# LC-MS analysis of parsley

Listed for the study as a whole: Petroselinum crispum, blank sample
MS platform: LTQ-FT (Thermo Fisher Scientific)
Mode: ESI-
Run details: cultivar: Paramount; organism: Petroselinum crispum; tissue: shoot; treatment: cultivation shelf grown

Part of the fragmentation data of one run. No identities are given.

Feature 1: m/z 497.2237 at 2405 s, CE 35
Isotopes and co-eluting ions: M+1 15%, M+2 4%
m/z (Th): 156.997, 160.982, 174.945, 180.039, 321.305, 334.067, 335.365, 347.151, 379.382, 393.106, 417.437, 437.342, 439.168, 450.366, 451.369, 461.374, 478.370, 479.357
RelativeIntensity: 19, 9, 41, 7, 54, 6, 16, 5, 6, 7, 16, 66, 6, 11, 38, 35, 13, 100

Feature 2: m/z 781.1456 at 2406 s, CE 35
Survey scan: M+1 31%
m/z (Th): 489.338, 531.238, 555.289, 573.248, 633.248, 693.248, 694.904, 736.886
RelativeIntensity: 17, 14, 1, 1, 1, 100, 2, 14

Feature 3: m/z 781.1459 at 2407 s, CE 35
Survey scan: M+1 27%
m/z (Th): 489.192, 531.274, 555.168, 633.219, 693.209, 736.898
RelativeIntensity: 18, 13, 1, 1, 100, 15

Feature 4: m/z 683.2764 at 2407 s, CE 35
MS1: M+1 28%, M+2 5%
m/z (Th): 359.158, 485.260, 503.307, 505.453, 506.251, 507.413, 521.447, 525.516, 563.217, 604.695, 605.558, 623.183, 637.230, 639.516, 647.552, 653.254, 664.587, 665.383
RelativeIntensity: 10, 21, 6, 8, 13, 100, 10, 15, 35, 11, 8, 13, 11, 8, 5, 10, 21, 98

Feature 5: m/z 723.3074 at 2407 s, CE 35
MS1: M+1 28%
m/z (Th): 378.109, 414.500, 433.122, 476.248, 489.150, 495.596, 505.489, 559.680, 561.279, 575.370, 577.039, 593.996, 603.538, 607.142, 625.731, 645.556, 679.330, 705.873
RelativeIntensity: 20, 53, 35, 53, 98, 14, 31, 14, 100, 31, 49, 82, 27, 17, 35, 36, 28, 14

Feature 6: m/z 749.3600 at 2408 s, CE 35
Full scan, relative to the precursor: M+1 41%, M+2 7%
m/z (Th): 373.135, 385.211, 417.335, 427.038, 485.145, 573.475, 575.304, 576.269, 587.378, 593.408, 601.412, 611.144, 659.347, 672.296, 705.497, 713.157, 727.976, 731.042
RelativeIntensity: 19, 18, 18, 14, 15, 31, 100, 12, 25, 69, 12, 15, 20, 16, 50, 18, 15, 39

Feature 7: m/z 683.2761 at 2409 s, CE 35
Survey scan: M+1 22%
m/z (Th): 269.025, 359.156, 489.372, 505.466, 507.497, 525.384, 539.315, 540.478, 548.494, 551.468, 563.254, 604.576, 621.397, 623.046, 639.554, 647.431, 664.587, 665.480
RelativeIntensity: 13, 15, 4, 17, 100, 10, 4, 4, 15, 6, 68, 7, 4, 11, 10, 9, 22, 22

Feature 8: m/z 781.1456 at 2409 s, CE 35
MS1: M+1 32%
m/z (Th): 489.226, 490.260, 531.226, 532.295, 574.288, 601.328, 619.271, 661.368, 693.224, 694.238, 695.244, 696.227, 737.176, 738.000, 763.581
RelativeIntensity: 13, 14, 10, 8, 1, 1, 1, 1, 52, 100, 2, 1, 4, 9, 1

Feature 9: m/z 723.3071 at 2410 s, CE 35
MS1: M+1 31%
m/z (Th): 341.063, 411.247, 436.391, 524.465, 561.542, 563.495, 590.401, 591.840, 603.485, 607.552, 631.096, 636.452, 643.403, 675.067, 687.378, 703.267, 705.412
RelativeIntensity: 20, 16, 10, 17, 14, 36, 20, 21, 16, 16, 30, 9, 79, 100, 15, 14, 70

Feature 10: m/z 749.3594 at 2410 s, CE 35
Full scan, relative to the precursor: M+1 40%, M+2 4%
m/z (Th): 283.213, 339.233, 361.296, 411.274, 413.337, 555.178, 573.185, 575.310, 593.351, 605.379, 615.706, 620.237, 659.110, 687.190, 705.397, 726.832, 731.249, 732.504
RelativeIntensity: 14, 15, 33, 20, 20, 13, 13, 70, 26, 20, 13, 15, 31, 19, 100, 21, 47, 20

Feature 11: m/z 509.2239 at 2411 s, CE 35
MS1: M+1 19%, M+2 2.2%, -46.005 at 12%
m/z (Th): 377.293, 447.175, 449.318, 463.245, 465.215, 490.728, 491.382
RelativeIntensity: 1, 2, 1, 100, 2, 2, 4

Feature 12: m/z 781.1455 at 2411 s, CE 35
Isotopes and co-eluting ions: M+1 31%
m/z (Th): 489.274, 490.170, 531.198, 532.319, 574.135, 619.421, 634.040, 652.303, 693.249, 694.238, 737.249, 737.966, 763.380
RelativeIntensity: 9, 12, 3, 13, 1, 2, 2, 2, 15, 100, 4, 12, 2
